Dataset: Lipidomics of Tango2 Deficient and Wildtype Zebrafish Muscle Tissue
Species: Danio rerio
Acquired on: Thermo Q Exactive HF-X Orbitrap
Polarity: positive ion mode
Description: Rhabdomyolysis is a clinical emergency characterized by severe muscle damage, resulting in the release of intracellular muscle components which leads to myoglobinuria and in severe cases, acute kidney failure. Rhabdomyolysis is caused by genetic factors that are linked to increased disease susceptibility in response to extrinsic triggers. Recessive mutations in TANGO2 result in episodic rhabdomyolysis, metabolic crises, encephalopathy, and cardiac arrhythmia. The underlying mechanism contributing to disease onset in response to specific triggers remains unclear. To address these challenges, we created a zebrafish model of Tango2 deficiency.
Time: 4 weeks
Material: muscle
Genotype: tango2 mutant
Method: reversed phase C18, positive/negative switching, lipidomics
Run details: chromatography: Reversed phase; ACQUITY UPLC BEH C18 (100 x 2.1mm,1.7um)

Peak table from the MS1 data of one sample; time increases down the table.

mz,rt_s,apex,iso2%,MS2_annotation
475.3400,70,7.3e7,5,
425.1361,84,2.6e8,6,
387.1802,87,1.2e8,3,
516.3088,109,5.5e8,-,LPC 18:4; C26H46NO7P [M+H]+
540.3062,116,1.0e8,-,
556.2801,116,1.0e8,10,
542.3242,120,8.3e8,6,LPC 20:5; C28H48NO7P [M+H]+
1059.6414,123,9.8e7,-,
518.3242,124,1.7e9,5,LPC 18:3; C26H48NO7P [M+H]+
1035.6414,124,1.2e8,20,
1085.6573,127,1.1e8,23,
568.3398,138,2.0e9,-,LPC 22:6; C30H50NO7P [M+H]+
590.3217,138,1.1e8,8,
1135.6731,138,1.1e8,26,
606.2957,138,8.4e7,-,
494.3241,139,2.8e8,5,
1087.6725,140,7.2e7,25,
526.2929,144,6.8e7,7,LPE 22:6; C27H44NO7P [M+H]+
544.3398,146,3.9e8,6,LPC 20:4; C28H50NO7P [M+H]+
482.3242,150,9.5e7,5,
542.3222,151,1.1e8,-,C26H50NO7P [M+Na]+
520.3399,152,1.5e9,5,LPC 18:2; C26H50NO7P [M+H]+
1039.6729,152,7.9e7,18,
508.3403,165,1.1e8,5,
546.3560,169,1.1e8,5,LPC 20:3; C28H52NO7P [M+H]+
570.3527,170,1.4e8,7,LPC 22:5; C30H52NO7P [M+H]+
518.3223,180,9.0e7,-,C24H50NNaO7P+
485.2900,180,6.5e7,6,C29H41O6+
496.3398,187,1.4e9,5,LPC 16:0; C24H50NO7P [M+H]+
1017.6883,188,2.0e8,18,
991.6728,188,9.4e7,16,C48H101N2O14P2+
544.3374,196,1.5e8,6,
522.3555,197,2.2e9,6,LPC 18:1; C26H52NO7P [M+H]+
1043.7040,197,2.1e8,20,C52H105N2O14P2+
637.3055,207,1.7e9,8,
581.2428,207,2.4e8,6,
654.3319,207,1.1e8,9,
529.3994,211,6.4e8,5,
510.3560,212,1.4e8,5,
621.3113,240,1.2e8,7,
524.3714,282,1.8e8,5,
780.3172,284,1.4e8,15,
722.3480,377,9.1e7,14,
565.4039,393,1.4e9,10,C40H53O2+
363.2680,393,1.1e8,5,C26H35O+
547.3934,393,6.7e7,-,
1034.4114,398,1.3e8,27,
540.4258,400,1.3e8,7,C31H58NO6+
800.5232,433,8.7e7,15,PC 38:9; C46H74NO8P [M+H]+
338.3415,444,1.4e9,3,C22H44NO+
776.5225,444,7.0e8,13,C44H74NO8P [M+H]+
344.3498,444,4.4e8,3,
675.6761,444,3.0e8,13,C44H87N2O2+
321.3151,444,1.1e8,3,C22H41O+
565.4039,447,4.3e8,10,
976.4422,448,1.1e8,26,
1288.5068,451,1.1e8,41,
826.5387,458,4.2e8,15,PC 40:10; C48H76NO8P [M+H]+
802.5385,468,1.6e9,14,PC 38:8; C46H76NO8P [M+H]+
824.5200,468,6.5e7,-,C46H76NNaO8P+
800.5202,477,9.4e7,-,C44H76NO8P [M+Na]+
778.5382,479,3.1e9,14,PC 36:6; C44H76NO8P [M+H]+
752.5223,479,2.5e8,12,C42H75NO8P+
1556.0700,479,7.9e7,52,
1630.0867,480,7.1e7,59,
852.5539,481,2.1e9,17,PC 42:11; C50H78NO8P [M+H]+
880.5121,483,3.0e8,18,
695.5030,484,1.6e8,-,
681.4275,484,8.0e7,10,
760.4912,484,6.4e7,13,
832.5482,487,9.5e7,-,
568.4569,488,8.4e7,7,C33H62NO6+
828.5537,494,4.4e9,16,PC 40:9; C48H78NO8P [M+H]+
850.5353,494,1.1e8,-,C48H78NO8P [M+Na]+
1656.1016,494,9.5e7,58,
740.5222,494,8.3e7,13,C41H75NO8P+
804.5536,495,6.3e8,15,C46H78NO8P [M+H]+
810.5069,495,2.7e8,14,C47H73NO8P+
669.4874,495,1.1e8,14,
726.5063,496,9.3e7,-,PC 32:4; C40H72NO8P [M+H]+
808.5482,498,1.1e8,15,
1230.5369,498,6.4e7,42,
752.5222,499,3.6e8,-,PC 34:5; C42H74NO8P [M+H]+
878.5698,504,6.3e9,17,
1756.1331,504,1.9e8,72,
900.5515,504,1.3e8,18,
728.5222,507,2.3e8,10,PC 32:3; C40H74NO8P [M+H]+
854.5696,508,1.5e9,17,PC 42:10; C50H80NO8P [M+H]+
786.5068,508,3.0e8,15,PE 40:9; C45H72NO8P [M+H]+
645.4876,508,1.3e8,12,
754.5380,511,1.4e9,13,
858.5642,511,3.3e8,18,
804.5538,512,3.7e9,15,C46H78NO8P [M+H]+
830.5691,512,3.6e8,15,
1608.1018,512,1.0e8,56,
826.5355,512,9.6e7,-,
1558.0860,512,7.9e7,49,
647.4224,514,1.1e8,11,
790.5381,516,7.0e7,-,C45H77NO8P+
836.5227,518,2.4e9,16,
695.5032,518,9.6e8,14,
1672.0389,518,3.1e8,61,
623.5033,518,9.1e7,12,
794.5693,518,7.0e7,17,C45H81NO8P+
778.5384,519,4.8e8,-,C44H76NO8P [M+H]+
762.5433,519,8.9e7,14,PC O-36:7; C44H76NO7P [M+H]+
854.5695,520,9.3e8,-,C50H81NO8P+
1616.0693,520,6.6e7,61,
780.5539,523,5.3e9,13,C44H78NO8P [M+H]+
1560.1010,523,2.4e8,46,
812.5225,523,1.8e8,17,
1584.1016,523,1.1e8,49,
802.5358,523,7.7e7,-,
671.5033,523,6.8e7,13,
880.5849,524,7.6e8,17,
872.5800,526,2.1e8,18,
599.5034,526,1.7e8,11,
814.5747,526,6.2e7,-,
742.5381,527,3.8e8,12,C41H76NO8P [M+H]+
766.5382,527,2.7e8,-,
816.5532,527,1.6e8,-,C47H79NO8P+
762.5070,527,1.4e8,18,
621.4877,527,8.3e7,-,
856.5808,528,2.0e8,17,PC 42:9; C50H82NO8P [M+H]+
852.5515,532,9.0e7,-,
830.5697,535,5.9e9,15,
1660.1336,535,2.0e8,60,
1584.1022,535,2.0e8,63,
675.5435,535,1.4e8,9,C37H75N2O6P [M+H]+
812.5228,535,1.3e8,-,C47H75NO8P+
1636.1317,535,7.3e7,45,
754.5383,536,1.9e9,12,
1610.1179,536,1.6e8,57,
1534.0866,537,1.3e8,49,
780.5541,539,3.7e9,13,C44H78NO8P [M+H]+
838.5380,539,2.6e8,17,
860.5801,539,1.7e8,16,
1560.1021,539,1.5e8,50,
810.5638,539,1.2e8,15,
697.5191,539,1.0e8,15,
623.5036,539,7.9e7,-,
649.5190,540,1.1e8,12,
768.5541,541,6.8e8,12,
906.6009,541,6.4e8,18,
776.5588,541,1.0e8,10,C45H78NO7P [M+H]+
820.5849,543,4.2e8,14,
704.5225,543,9.7e7,10,C38H74NO8P [M+H]+
880.5854,544,1.0e9,23,
804.5540,544,6.2e8,-,C46H78NO8P [M+H]+
790.5746,544,1.0e8,-,C46H81NO7P+
856.5855,546,1.1e9,17,C50H83NO8P+
730.5384,548,6.8e8,11,PC 32:2; C40H76NO8P [M+H]+
836.5802,548,1.5e8,16,
792.5539,549,1.1e9,18,C45H79NO8P+
788.5231,549,5.8e8,15,
647.5036,549,3.0e8,-,
818.5696,552,5.8e8,-,C47H81NO8P+
832.5850,552,5.1e8,15,
738.5074,552,1.6e8,11,
824.5798,552,6.5e7,16,C46H83NO9P+
597.4880,553,1.0e8,-,C39H65O4+
599.5038,553,8.0e7,9,
796.5842,553,6.8e7,12,
874.5962,554,5.2e8,16,
764.5591,554,1.8e8,15,PC O-36:6; C44H78NO7P [M+H]+
625.5191,554,1.4e8,11,C41H70O5 [M+H-H2O]+
1536.1018,554,1.3e8,-,
864.5540,554,1.0e8,18,
780.5543,556,6.8e9,-,PC 36:5; C44H78NO8P [M+H]+
790.5746,556,1.4e8,-,PC O-38:7; C46H80NO7P [M+H]+
1560.1023,557,5.3e8,61,
1586.1180,557,4.9e8,62,
838.5381,557,1.3e8,-,
806.5698,558,4.4e9,15,PC 38:6; C46H80NO8P [M+H]+
1612.1334,558,1.7e8,58,
713.5591,558,7.3e7,14,
886.5957,559,3.7e8,19,
883.6050,559,6.2e7,7,
814.5385,561,1.1e8,16,C45H78NNaO8P+
850.5959,563,1.8e8,13,
756.5542,565,6.5e9,12,
1538.1174,565,1.0e9,47,
1512.1021,565,6.2e8,46,
721.5857,565,9.5e7,11,
816.5906,565,6.2e7,-,
782.5697,567,7.6e9,13,
1564.1327,567,6.8e8,50,
908.6165,569,9.2e7,18,
858.6009,569,8.7e7,19,C50H84NO8P [M+H]+
718.5382,570,1.0e8,-,
764.5228,571,2.6e8,13,C43H75NO8P+
625.5191,571,2.6e8,10,
738.5073,571,1.9e8,-,
623.5037,571,1.5e8,-,
597.4880,571,1.2e8,-,C39H65O4+
822.6006,572,2.1e8,15,C47H85NO8P+
778.5749,572,1.1e8,-,
613.4828,572,1.0e8,10,C39H64O5 [M+H]+
900.6118,574,1.0e9,17,
794.5700,574,7.4e8,14,C45H81NO8P+
1600.1344,575,1.4e8,-,
1706.1759,575,9.7e7,70,
806.5698,577,1.1e10,16,C46H81NO8P+
1612.1333,577,2.0e9,59,
1638.1485,579,1.2e9,61,
1588.1332,579,2.4e8,55,
1550.1185,579,8.8e7,73,
832.5853,580,4.9e9,16,C48H82NO8P [M+H]+
1664.1644,580,2.4e8,59,
790.5746,580,7.9e7,-,PC O-38:7; C46H80NO7P [M+H]+
1576.1336,581,2.0e8,57,
764.5591,581,8.5e7,-,PC O-36:6; C44H78NO7P [M+H]+
740.5227,582,3.4e8,13,
599.5036,582,2.1e8,-,
812.5798,582,1.9e8,12,C45H83NO9P+
1602.1463,582,1.5e8,54,
866.5696,582,6.5e7,15,
770.5699,584,1.8e9,13,C43H80NO8P [M+H]+
778.5749,584,2.2e8,-,
794.5696,585,8.0e8,-,C45H81NO8P+
858.6019,585,6.4e8,17,
838.5958,585,3.6e8,15,
780.5526,585,1.3e8,-,
735.6015,585,9.5e7,11,
744.5541,586,3.2e8,12,C41H79NO8P+
570.5475,586,2.4e8,8,
730.5391,586,6.2e7,-,PC 32:2; C40H76NO8P [M+H]+
718.5384,587,3.8e8,10,
766.5747,589,1.3e9,14,PC O-36:5; C44H80NO7P [M+H]+
792.5901,589,3.2e8,-,PC O-38:6; C46H82NO7P [M+H]+
876.6118,589,2.3e8,17,
706.5385,590,1.4e9,10,
623.5038,590,6.6e8,11,
651.5346,590,2.0e8,11,
1528.0379,590,1.5e8,55,
1554.0533,590,1.3e8,58,
902.6268,590,7.4e7,18,
764.5231,591,1.2e9,14,
790.5386,591,6.7e8,14,C45H77NO8P+
649.5195,591,3.1e8,-,
1488.1024,591,6.3e7,-,C82H157N2O16P2+
782.5699,592,3.0e9,-,
732.5542,592,2.3e9,11,
1514.1177,592,1.9e8,-,
808.5855,594,2.0e9,14,
1590.1495,594,1.2e8,-,
1464.1001,594,1.0e8,41,
1564.1344,594,9.4e7,-,
820.5855,595,2.7e9,15,C47H83NO8P+
1540.1333,595,2.0e8,-,
1552.1341,595,1.7e8,53,
1602.1496,595,1.2e8,64,
1628.1646,595,1.1e8,57,
1485.1401,595,8.2e7,43,
1616.1646,595,7.4e7,43,
1640.1657,595,7.2e7,70,
703.5751,596,1.9e9,11,
835.6042,596,2.2e8,7,
1435.1235,596,1.2e8,44,
1523.1601,596,1.0e8,57,
1511.1557,596,8.5e7,43,
1406.1443,596,6.4e7,48,
738.6473,597,4.9e8,12,
722.5121,597,1.1e8,12,C41H73NO7P+
1461.1399,597,8.8e7,45,
748.5280,597,6.5e7,-,C43H75NO7P+
852.6118,598,6.0e8,15,
790.5754,598,2.3e8,-,C46H81NO7P+
742.5750,598,1.3e8,-,PC O-34:3; C42H80NO7P [M+H]+
1490.1179,600,2.6e8,46,
1610.1754,600,6.5e7,53,
758.5699,602,9.1e9,13,PC 34:2; C42H80NO8P [M+H]+
1516.1339,602,1.4e9,47,
1578.1506,602,1.4e8,-,
1542.1494,603,9.4e8,49,
1605.1702,603,6.2e7,-,
784.5857,605,5.5e9,13,
1568.1644,605,3.5e8,49,
627.5350,605,3.1e8,11,
1576.1706,607,2.2e8,53,
1550.1557,607,1.5e8,51,
740.5230,607,1.5e8,13,
599.5038,607,9.5e7,-,
780.5912,607,8.9e7,-,C45H82NO7P [M+H]+
792.5909,608,3.6e9,14,PC O-38:6; C46H82NO7P [M+H]+
818.6064,608,5.1e8,-,
778.5391,608,2.2e8,-,
766.5385,608,1.8e8,14,C43H77NO8P+
637.5194,608,1.1e8,12,
902.6277,608,1.0e8,17,
1584.1768,608,1.0e8,54,
625.5196,608,9.9e7,-,C41H69O4+
796.5855,610,4.5e8,15,C45H83NO8P+
836.5441,610,2.0e8,16,PS 40:6; C46H78NO10P [M+H]+
1600.1708,610,1.5e8,68,
860.6170,610,1.2e8,17,
1592.1657,610,1.2e8,-,
577.5195,610,9.7e7,11,C37H69O4+
682.5623,610,6.1e7,12,
808.5859,611,3.5e9,28,
1616.1676,611,1.0e8,99,
1554.1529,611,6.9e7,-,
846.6012,612,1.1e8,-,
834.6014,613,1.0e9,-,PC 40:6; C48H84NO8P [M+H]+
732.5544,613,8.4e8,11,
741.5912,613,5.3e8,13,
717.5911,613,2.0e8,11,SM 35:1;O2; C40H81N2O6P [M+H]+
603.5351,613,8.8e7,9,
1594.1771,613,7.0e7,-,
748.5283,615,6.0e8,-,
607.5091,615,6.4e7,-,
705.5912,616,3.4e8,11,SM 34:0;O2; C39H81N2O6P [M+H]+
774.5442,616,2.7e8,-,C45H77NO7P+
720.5543,617,1.0e9,11,PC 31:0; C39H78NO8P [M+H]+
753.6138,617,8.8e8,12,
1504.1336,617,1.1e8,40,
716.5235,617,9.6e7,-,C39H75NO8P+
575.5037,617,7.2e7,-,C37H67O4+
1537.1952,617,6.6e7,44,
742.5388,618,2.2e8,16,C39H78NNaO8P+
1530.1498,618,2.0e8,45,
513.5375,618,1.9e8,6,
601.5195,618,1.7e8,-,C39H69O4+
271.3126,618,1.2e8,-,
1492.1379,618,9.8e7,43,
746.5701,619,2.3e9,12,
1556.1656,619,1.6e8,46,
1518.1525,619,1.4e8,46,
772.5857,621,3.1e9,13,C43H83NO8P+
1545.1692,621,7.5e7,-,
766.5389,622,6.2e8,16,C43H77NO8P+
625.5194,622,3.5e8,14,C41H69O4+
814.5956,622,1.6e8,14,
717.5912,622,1.3e8,-,
692.5591,622,1.0e8,9,PC O-30:0; C38H78NO7P [M+H]+
768.5903,623,7.6e8,13,
806.6066,623,7.0e8,-,C47H85NO7P+
794.6060,623,5.6e8,-,
840.6115,623,2.9e8,16,
750.5436,623,1.6e8,12,
848.6170,623,6.5e7,-,C49H87NO8P+
860.6170,624,7.5e8,-,
718.5737,624,1.4e8,8,
834.6016,627,8.4e9,17,PC 40:6; C48H84NO8P [M+H]+
1668.1971,627,5.1e8,60,
1606.1820,627,1.7e8,57,
1580.1688,627,9.6e7,63,
822.6013,629,3.2e8,-,C47H85NO8P+
818.6067,629,8.7e7,-,PC O-40:7; C48H84NO7P [M+H]+
762.5440,631,2.7e8,11,PC O-36:7; C44H76NO7P [M+H]+
742.5390,631,2.2e8,12,C41H77NO8P+
601.5196,631,1.6e8,-,C39H69O4+
570.5476,631,1.3e8,9,
711.5668,631,1.3e8,8,
724.5283,631,1.1e8,12,C41H75NO7P+
1568.1662,631,6.2e7,-,
798.6012,632,3.2e8,14,C45H85NO8P+
862.6319,632,3.1e8,16,PC 42:6; C50H88NO8P [M+H]+
770.6061,633,1.6e8,-,
792.5913,633,1.4e8,-,PC O-38:6; C46H82NO7P [M+H]+
663.4542,634,2.5e9,11,
607.3915,634,5.7e8,9,
744.5907,634,5.5e8,-,
551.3290,634,2.5e8,7,
495.2662,634,2.0e8,7,
1342.9287,634,1.9e8,51,
439.2034,634,7.4e7,-,C26H32O4P+
1325.9020,634,7.1e7,56,
854.6275,636,1.1e9,16,
828.6120,636,7.6e8,14,
750.6009,636,8.5e7,15,
794.6061,637,2.3e8,14,
818.5696,637,7.9e7,-,C47H81NO8P+
734.5699,639,4.2e9,11,
792.5542,639,1.5e9,14,
651.5350,639,7.4e8,12,
1468.1336,639,3.3e8,40,
1584.1014,639,1.9e8,55,
1526.1157,639,1.0e8,51,
1494.1492,641,1.3e9,44,
1552.1333,641,2.2e8,55,
810.6009,642,3.6e8,-,C46H84NO8P [M+H]+
1570.1813,642,1.1e8,-,
760.5856,643,1.1e10,12,C42H82NO8P [M+H]+
1520.1652,643,2.2e9,47,
1546.1806,644,6.1e8,49,
750.5441,647,1.5e8,-,C43H77NO7P+
550.6290,647,1.2e8,9,
520.5092,647,8.3e7,-,Cer 34:1;O2; C34H67NO3 [M+H-H2O]+
770.6057,647,7.0e7,-,
812.6172,648,9.4e8,14,PC 38:3; C46H86NO8P [M+H]+
731.6068,648,1.8e8,-,C41H84N2O6P+
818.6062,648,8.1e7,-,PC O-40:7; C48H84NO7P [M+H]+
645.5456,648,6.2e7,11,
848.6165,649,1.9e8,18,C49H87NO8P+
812.5803,649,1.5e8,13,C45H83NO9P+
834.6011,649,1.4e8,-,
608.5255,649,8.7e7,14,
591.4988,649,8.2e7,10,
671.5611,649,8.1e7,14,
